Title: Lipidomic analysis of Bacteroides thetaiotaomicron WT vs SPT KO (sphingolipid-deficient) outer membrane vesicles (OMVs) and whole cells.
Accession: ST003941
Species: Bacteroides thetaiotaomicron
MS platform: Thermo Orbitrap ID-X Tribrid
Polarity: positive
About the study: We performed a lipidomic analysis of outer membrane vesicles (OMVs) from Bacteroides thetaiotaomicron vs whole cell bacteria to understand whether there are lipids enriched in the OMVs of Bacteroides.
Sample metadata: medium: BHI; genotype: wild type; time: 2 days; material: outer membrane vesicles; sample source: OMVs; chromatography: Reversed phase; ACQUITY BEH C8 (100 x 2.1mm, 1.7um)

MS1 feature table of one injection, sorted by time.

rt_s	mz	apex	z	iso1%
857	533.821	5.3e4	-	-
857	448.834	3.2e5	1	12
857	1258.989	9.8e4	1	90
857	1244.973	8.4e4	-	-
857	478.826	5.9e4	-	-
857	336.886	5.6e4	-	-
857	697.772	5.1e4	-	-
858	318.876	3.3e5	-	-
858	722.766	9.4e4	-	-
858	530.896	5.9e4	-	-
858	552.793	5.9e4	-	-
858	852.723	5.7e4	-	-
858	619.794	5.7e4	-	-
858	645.793	5.3e4	-	-
858	816.753	5.1e4	-	-
858	530.837	1.3e5	-	-
858	570.852	9.0e4	-	-
858	646.838	7.6e4	-	-
858	670.786	5.1e4	-	-
859	1245.976	5.5e4	-	-
859	592.808	2.1e5	1	11
859	544.853	7.9e4	-	-
859	736.781	5.5e4	-	-
859	476.866	2.5e5	1	14
859	350.902	7.3e4	-	-
860	606.823	1.5e5	-	-
860	386.864	1.4e5	-	-
860	490.881	9.6e4	-	-
861	436.851	1.7e5	-	-
861	620.839	7.0e4	-	-
861	696.766	5.8e4	-	-
861	566.809	9.1e4	-	-
861	400.879	1.8e5	-	-
862	346.908	2.0e5	-	-
862	422.835	1.4e5	-	-
862	292.877	5.3e4	-	-
863	580.824	6.4e4	-	-
863	540.809	5.7e4	-	-
863	450.866	1.1e5	-	-
864	504.838	6.8e4	-	-
864	634.796	5.8e4	-	-
865	338.909	6.1e4	-	-
865	482.883	5.6e4	-	-
865	964.208	6.0e4	3	92
866	414.895	1.1e5	-	-
866	518.854	5.2e4	-	-
867	468.867	7.1e4	-	-
871	278.233	8.0e4	1	20
873	246.206	7.0e4	-	-
875	260.222	5.2e4	-	-
